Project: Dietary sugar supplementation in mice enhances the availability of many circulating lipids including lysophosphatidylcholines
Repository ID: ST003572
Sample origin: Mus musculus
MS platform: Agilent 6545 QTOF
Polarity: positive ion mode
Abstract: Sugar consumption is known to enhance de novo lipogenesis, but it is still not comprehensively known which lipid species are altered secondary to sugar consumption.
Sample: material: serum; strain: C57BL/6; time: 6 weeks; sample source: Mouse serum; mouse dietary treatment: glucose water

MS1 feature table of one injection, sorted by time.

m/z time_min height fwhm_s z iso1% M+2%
293.3 5.85 9.9e2 9 - - -
314.3 5.86 4.4e2 9 - - -
283.3 5.89 1.5e3 5 - - -
512.4 5.89 6.3e2 9 - - -
548.4 5.89 4.2e2 8 - - -
390.9 5.91 3.3e2 13 - - -
716.4 5.91 5.0e2 101 - - -
465.4 5.91 3.1e2 7 - - -
283.3 5.93 1.3e3 3 - - -
902.8 5.93 3.5e2 2 - - -
804.5 5.94 5.5e2 145 - - -
468.4 5.95 9.0e2 7 - - -
1144.7 5.95 5.8e2 95 - - -
443.3 5.95 3.3e2 19 - - -
616.5 5.95 3.1e2 6 - - -
515.4 5.96 3.1e2 12 - - -
1342.7 5.96 3.0e2 25 - - -
394.4 5.98 1.1e3 24 - - -
357.4 5.98 9.4e2 11 - - -
464.4 5.98 5.5e2 21 - - -
283.3 5.99 1.3e3 6 - - -
421.4 5.99 4.7e2 16 - - -
214.9 6.00 3.0e2 9 - - -
338.4 6.00 5.8e2 15 - - -
588.8 6.01 2.8e2 7 - - -
902.8 6.01 2.7e2 4 - - -
510.4 6.03 6.9e2 8 - - -
572.4 6.03 3.2e2 18 - - -
968.8 6.05 6.7e2 126 - - -
424.4 6.05 7.1e2 8 - - -
311.4 6.05 3.7e2 7 - - -
329.4 6.05 3.2e2 11 - - -
438.4 6.06 1.5e3 12 - - -
748.8 6.07 9.2e2 5 - - -
820.5 6.07 2.5e2 3 - - -
328.4 6.08 1.3e3 12 - - -
310.3 6.08 1.2e3 12 - - -
321.2 6.08 6.6e2 8 - - -
528.4 6.10 4.8e2 32 - - -
333.3 6.10 5.1e2 26 - - -
281.3 6.10 4.4e2 8 - - -
257.3 6.10 3.2e2 6 - - -
848.5 6.11 5.2e2 174 - - -
864.5 6.11 3.0e2 8 - - -
748.8 6.12 8.7e2 5 - - -
283.3 6.13 1.1e3 7 - - -
588.8 6.13 4.1e2 13 - - -
702.5 6.14 4.1e2 13 - - -
672.4 6.14 3.3e2 10 - - -
350.3 6.15 3.2e2 13 - - -
450.4 6.17 3.0e2 3 - - -
257.3 6.18 3.8e2 4 - - -
377.3 6.19 8.2e2 26 - - -
380.3 6.19 6.3e2 6 - - -
748.8 6.20 1.0e3 6 - - -
820.5 6.20 3.2e2 3 - - -
363.3 6.20 5.6e2 8 - - -
616.5 6.20 2.7e2 6 - - -
390.9 6.22 3.2e2 3 - - -
376.3 6.23 1.4e3 7 - - -
441.4 6.24 9.8e2 9 1 38 -
455.5 6.25 5.7e2 8 - - -
658.5 6.26 7.0e2 16 - - -
952.6 6.26 2.8e2 4 - - -
298.3 6.27 6.8e2 6 - - -
902.8 6.27 2.7e2 4 - - -
776.5 6.28 2.4e2 4 - - -
319.3 6.29 5.7e2 10 - - -
508.4 6.29 4.6e2 5 - - -
358.4 6.31 4.0e2 9 - - -
659.5 6.31 3.2e2 6 - - -
1298.7 6.32 2.7e2 3 - - -
528.9 6.34 4.8e2 46 - - -
528.4 6.34 3.6e2 11 - - -
543.3 6.34 2.6e2 4 - - -
660.6 6.36 2.7e2 7 - - -
1342.7 6.37 2.8e2 3 - - -
511.2 6.38 4.7e2 6 - - -
572.4 6.38 4.1e2 16 - - -
489.2 6.39 9.0e2 7 1 30 -
506.2 6.39 6.7e2 7 - - -
748.8 6.39 1.0e3 9 - - -
321.2 6.40 7.5e2 6 - - -
275.3 6.40 4.3e2 2 - - -
434.2 6.40 3.8e2 4 - - -
430.4 6.41 9.0e2 6 - - -
610.8 6.41 2.8e2 7 - - -
440.4 6.42 3.6e2 3 - - -
588.8 6.43 3.2e2 4 - - -
263.2 6.43 3.1e2 3 - - -
908.6 6.44 3.5e2 30 - - -
390.9 6.44 3.5e2 8 - - -
614.5 6.44 1.1e3 14 1 31 -
1298.7 6.44 2.9e2 7 - - -
281.3 6.45 4.2e2 7 - - -
440.4 6.47 4.4e2 4 - - -
283.3 6.48 1.5e3 29 - - -
1012.7 6.48 3.1e2 4 - - -
672.4 6.49 3.3e2 5 - - -
257.3 6.49 3.3e2 7 - - -
864.5 6.49 3.2e2 35 - - -
892.5 6.49 4.3e2 23 - - -
375.3 6.49 3.0e2 4 - - -
434.8 6.49 3.0e2 3 - - -
1342.7 6.49 2.6e2 4 - - -
440.4 6.50 7.8e2 4 - - -
335.3 6.51 8.0e2 6 - - -
374.3 6.52 8.8e2 9 - - -
214.9 6.52 3.4e2 10 - - -
453.4 6.53 1.1e3 10 1 40 -
396.4 6.54 3.3e2 5 - - -
570.5 6.57 1.2e3 14 1 44 -
748.8 6.57 1.0e3 7 - - -
440.4 6.57 5.2e2 3 - - -
527.4 6.58 4.4e2 15 - - -
462.8 6.58 4.3e2 29 - - -
484.4 6.59 3.4e2 18 - - -
572.4 6.59 2.9e2 5 - - -
672.4 6.60 2.9e2 5 - - -
770.8 6.61 1.0e3 205 - - -
565.4 6.61 2.7e2 4 - - -
748.8 6.62 9.5e2 8 - - -
660.5 6.62 2.8e2 10 - - -
1166.7 6.63 3.8e2 102 - - -
526.4 6.66 1.2e3 10 - - -
588.8 6.68 2.6e2 5 - - -
434.8 6.68 3.2e2 9 - - -
526.4 6.69 1.2e3 6 - - -
1342.7 6.69 2.6e2 10 - - -
353.3 6.72 2.5e2 3 - - -
293.3 6.73 8.0e2 9 - - -
281.3 6.73 2.8e2 6 - - -
572.4 6.73 2.5e2 3 - - -
1012.7 6.76 2.8e2 7 - - -
483.4 6.77 4.4e2 14 - - -
936.6 6.77 2.6e2 3 - - -
748.8 6.79 8.6e2 5 - - -
321.2 6.80 8.6e2 6 - - -
482.4 6.81 1.5e3 15 - - -
792.8 6.82 7.7e2 79 - - -
908.6 6.82 3.6e2 9 - - -
214.9 6.82 3.3e2 12 - - -
411.2 6.83 1.5e3 9 1 28 -
412.9 6.84 4.2e2 55 - - -
678.5 6.84 2.9e2 5 - - -
484.4 6.84 2.6e2 9 - - -
748.8 6.85 7.2e2 5 - - -
528.4 6.85 3.8e2 4 - - -
892.5 6.85 3.8e2 19 - - -
443.3 6.85 2.9e2 5 - - -
1298.7 6.85 2.9e2 13 - - -
512.3 6.86 5.9e2 8 - - -
952.6 6.86 3.0e2 6 - - -
498.3 6.87 1.1e3 8 1 36 -
672.4 6.88 2.8e2 9 - - -
257.3 6.91 3.4e2 10 - - -
616.5 6.91 3.3e2 8 - - -
264.9 6.92 3.4e2 11 - - -
610.8 6.92 3.5e2 27 - - -
660.5 6.92 2.6e2 4 - - -
434.8 6.95 3.4e2 8 - - -
438.4 6.96 1.1e3 14 - - -
390.9 6.96 3.0e2 3 - - -
462.8 6.97 4.8e2 43 - - -
864.5 6.97 3.8e2 5 - - -
239.1 6.97 3.4e2 7 - - -
748.8 6.98 8.0e2 12 - - -
588.8 6.98 2.6e2 6 - - -
632.8 7.00 3.5e2 3 - - -
281.3 7.00 2.8e2 3 - - -
307.3 7.01 3.5e2 7 - - -
528.9 7.02 3.6e2 12 - - -
1100.8 7.02 2.9e2 15 - - -
427.4 7.04 4.0e2 6 - - -
650.4 7.05 6.8e2 12 - - -
411.2 7.06 6.7e2 7 - - -
284.3 7.06 4.8e2 23 - - -
672.4 7.06 2.4e2 3 - - -
434.8 7.07 2.6e2 2 - - -
760.5 7.07 5.3e2 261 - - -
820.5 7.07 3.2e2 10 - - -
394.4 7.08 4.8e2 14 - - -
498.3 7.09 4.1e2 8 - - -
528.4 7.10 2.9e2 4 - - -
1298.7 7.12 3.1e2 6 - - -
300.3 7.17 3.9e2 2 - - -
616.5 7.17 3.0e2 4 - - -
908.6 7.18 3.3e2 10 - - -
214.9 7.18 3.2e2 8 - - -
748.8 7.19 7.9e2 6 - - -
528.4 7.19 3.6e2 5 - - -
257.3 7.21 4.0e2 12 - - -
352.3 7.22 6.5e2 8 - - -
820.5 7.22 3.4e2 6 - - -
372.4 7.22 7.2e2 16 - - -
546.4 7.22 5.3e2 9 - - -
572.4 7.23 3.3e2 6 - - -
892.5 7.23 3.3e2 8 - - -
610.8 7.24 3.8e2 7 - - -
864.5 7.26 2.6e2 9 - - -
634.5 7.27 2.6e2 3 - - -
264.9 7.28 3.9e2 9 - - -
748.8 7.32 8.5e2 9 - - -
672.5 7.32 3.6e2 12 - - -
434.8 7.32 3.2e2 3 - - -
908.6 7.32 3.0e2 4 - - -
776.5 7.33 3.0e2 4 - - -
528.9 7.36 3.5e2 4 - - -
616.5 7.38 3.3e2 6 - - -
864.5 7.40 3.7e2 8 - - -
352.3 7.41 2.7e2 5 - - -
390.3 7.41 6.5e2 11 - - -
628.5 7.41 5.1e2 11 - - -
920.6 7.41 2.6e2 3 - - -
888.5 7.43 5.0e2 6 - - -
484.4 7.43 3.0e2 7 - - -
874.5 7.44 6.9e2 8 1 48 -
697.3 7.44 6.6e2 8 1 46 -
892.5 7.44 4.1e2 31 - - -
672.5 7.44 3.9e2 10 - - -
918.6 7.45 1.6e3 7 1 51 -
1360.7 7.45 9.0e2 5 1 93 -
696.4 7.45 6.3e2 8 - - -
581.2 7.45 4.1e2 7 - - -
847.5 7.45 4.1e2 5 - - -
813.3 7.45 4.0e2 6 - - -
857.2 7.45 3.7e2 4 - - -
710.4 7.46 1.5e3 7 1 44 -
1290.6 7.46 5.9e2 5 1 88 -
835.3 7.46 5.1e2 7 - - -
849.5 7.46 3.4e2 6 - - -
861.5 7.47 3.4e2 4 - - -
430.4 7.48 8.6e2 8 - - -
550.4 7.52 5.5e2 6 - - -
431.4 7.52 3.3e2 4 - - -
483.3 7.53 1.0e3 7 - - -
908.6 7.53 2.8e2 14 - - -
610.8 7.54 3.6e2 6 - - -
171.1 7.54 3.3e2 2 - - -
420.3 7.55 3.8e2 6 - - -
425.3 7.55 2.9e2 3 - - -
748.8 7.56 6.9e2 12 - - -
504.3 7.56 5.9e2 8 - - -
680.3 7.56 3.1e2 4 - - -
572.4 7.56 3.6e2 7 - - -
434.8 7.57 3.8e2 11 - - -
354.3 7.59 6.9e2 15 - - -
264.9 7.59 4.2e2 24 - - -
588.8 7.59 3.6e2 9 - - -
265.3 7.59 3.2e2 4 - - -
338.3 7.60 3.9e2 11 - - -
540.4 7.63 3.0e2 3 - - -
936.6 7.63 2.7e2 8 - - -
836.8 7.65 4.1e2 8 - - -
678.5 7.65 3.6e2 5 - - -
572.4 7.66 3.0e2 5 - - -
748.8 7.67 7.4e2 6 - - -
537.5 7.68 3.9e2 8 - - -
431.4 7.69 5.1e2 6 - - -
616.5 7.69 4.2e2 9 - - -
716.4 7.69 3.6e2 35 - - -
748.8 7.70 7.9e2 2 - - -
540.4 7.70 7.4e2 13 - - -
584.5 7.70 6.2e2 18 - - -
376.3 7.70 3.6e2 13 - - -
1342.7 7.71 3.7e2 5 - - -
441.4 7.72 5.0e2 14 - - -
390.9 7.72 2.3e2 2 - - -
1144.7 7.75 5.1e2 109 - - -
484.4 7.75 3.5e2 6 - - -
440.4 7.75 2.5e2 5 - - -
473.4 7.76 3.6e2 7 - - -
281.3 7.79 4.2e2 6 - - -
908.6 7.79 3.3e2 5 - - -
660.8 7.80 3.6e2 11 - - -
269.2 7.80 3.5e2 2 - - -
610.8 7.80 3.1e2 10 - - -
748.8 7.81 7.0e2 11 - - -
214.9 7.81 4.1e2 11 - - -
572.4 7.81 3.2e2 5 - - -
756.4 7.83 5.5e2 6 - - -
412.9 7.83 4.2e2 25 - - -
528.9 7.85 3.1e2 9 - - -
456.8 7.85 2.4e2 4 - - -
908.6 7.89 3.4e2 8 - - -
257.3 7.90 3.3e2 8 - - -
672.4 7.90 2.9e2 6 - - -
285.2 7.90 6.5e2 6 - - -
660.7 7.90 3.5e2 6 - - -
628.5 7.90 3.5e2 4 - - -
588.8 7.91 3.1e2 3 - - -
1320.7 7.92 3.4e2 5 - - -
572.4 7.92 3.4e2 7 - - -
440.4 7.93 1.1e3 2 - - -
473.4 7.94 3.7e2 6 - - -
236.9 7.94 2.6e2 3 - - -
283.3 7.94 1.5e3 10 - - -
1166.7 7.94 3.6e2 23 - - -
616.5 7.94 3.5e2 5 - - -
864.5 7.94 3.0e2 6 - - -
1188.7 7.94 2.4e2 3 - - -
892.5 7.95 3.7e2 9 - - -
748.8 7.96 7.5e2 6 - - -
484.4 7.96 3.7e2 8 - - -
610.8 7.96 3.6e2 9 - - -
584.5 7.97 3.4e2 2 - - -
588.8 7.98 3.3e2 5 - - -
528.4 7.98 3.2e2 23 - - -
792.8 7.99 7.7e2 73 - - -
452.4 7.99 7.1e2 17 - - -
820.5 7.99 2.7e2 4 - - -
496.4 8.00 7.5e2 18 - - -
430.4 8.00 5.7e2 7 - - -
848.5 8.00 3.9e2 27 - - -
340.3 8.00 3.2e2 4 - - -
836.8 8.01 3.1e2 9 - - -
864.5 8.03 4.1e2 6 - - -
660.7 8.03 3.4e2 5 - - -
1100.8 8.04 2.9e2 4 - - -
236.9 8.05 4.6e2 5 - - -
434.8 8.05 4.0e2 6 - - -
672.4 8.05 3.0e2 5 - - -
214.9 8.06 4.2e2 8 - - -
228.2 8.07 4.9e2 9 - - -
319.3 8.08 2.8e2 3 - - -
455.5 8.09 1.2e3 6 1 31 -
337.3 8.09 5.7e2 7 - - -
212.2 8.09 6.0e2 8 - - -
716.4 8.09 4.2e2 22 - - -
265.3 8.09 2.9e2 3 - - -
395.4 8.09 2.9e2 4 - - -
398.4 8.10 8.6e2 6 - - -
392.3 8.10 3.8e2 3 - - -
616.5 8.10 3.7e2 6 - - -
660.5 8.10 2.6e2 3 - - -
1320.7 8.12 2.5e2 2 - - -
588.8 8.13 2.8e2 4 - - -
540.4 8.14 5.3e2 6 - - -
572.4 8.14 3.1e2 6 - - -
484.4 8.16 4.0e2 6 - - -
836.8 8.16 2.9e2 7 - - -
473.4 8.19 3.8e2 8 - - -
214.9 8.20 3.1e2 11 - - -
390.9 8.21 3.0e2 4 - - -
672.4 8.22 2.8e2 4 - - -
864.5 8.22 2.7e2 5 - - -
678.5 8.25 2.9e2 6 - - -
441.4 8.26 1.4e3 10 - - -
298.3 8.26 1.1e3 14 - - -
748.8 8.26 9.3e2 16 - - -
626.4 8.26 5.6e2 6 - - -
398.4 8.26 4.4e2 4 - - -
355.3 8.26 4.4e2 5 - - -
640.4 8.26 3.7e2 4 - - -
484.4 8.26 3.4e2 15 - - -
299.3 8.27 3.8e2 4 - - -
267.3 8.27 3.1e2 8 - - -
228.2 8.28 5.0e2 5 - - -
632.8 8.28 2.5e2 5 - - -
660.5 8.28 3.5e2 3 - - -
496.4 8.29 4.7e2 7 - - -
572.4 8.29 3.2e2 6 - - -
748.8 8.31 7.7e2 22 - - -
408.3 8.31 3.7e2 10 - - -
270.3 8.33 1.0e3 7 - - -
733.5 8.33 3.2e2 3 - - -
1012.7 8.36 2.8e2 9 - - -
616.5 8.36 2.8e2 7 - - -
716.4 8.38 3.5e2 13 - - -
936.6 8.38 3.1e2 3 - - -
712.0 8.38 2.7e2 5 - - -
660.8 8.39 4.9e2 10 - - -
434.8 8.40 4.3e2 19 - - -
1166.7 8.40 3.4e2 17 - - -
370.4 8.41 4.0e2 15 - - -
610.8 8.41 3.8e2 11 - - -
588.8 8.42 2.9e2 4 - - -
528.9 8.42 2.9e2 5 - - -
528.4 8.43 3.9e2 14 - - -
265.3 8.43 2.4e2 4 - - -
564.6 8.46 3.9e2 15 - - -
257.3 8.47 5.0e2 40 - - -
908.6 8.47 2.2e2 3 - - -
452.4 8.48 4.3e2 7 - - -
689.5 8.50 5.7e2 7 - - -
660.7 8.50 3.3e2 9 - - -
690.0 8.52 4.2e2 5 - - -
864.5 8.52 2.8e2 4 - - -
466.4 8.53 5.1e2 8 - - -
1188.7 8.53 3.8e2 3 - - -
667.5 8.54 7.9e2 7 - - -
668.0 8.55 5.6e2 8 - - -
610.8 8.55 3.9e2 9 - - -
908.6 8.55 3.0e2 7 - - -
1166.7 8.57 3.7e2 9 - - -
484.4 8.57 3.2e2 6 - - -
456.8 8.57 2.9e2 7 - - -
466.4 8.58 5.3e2 4 - - -
616.5 8.58 3.0e2 9 - - -
892.5 8.58 3.0e2 8 - - -
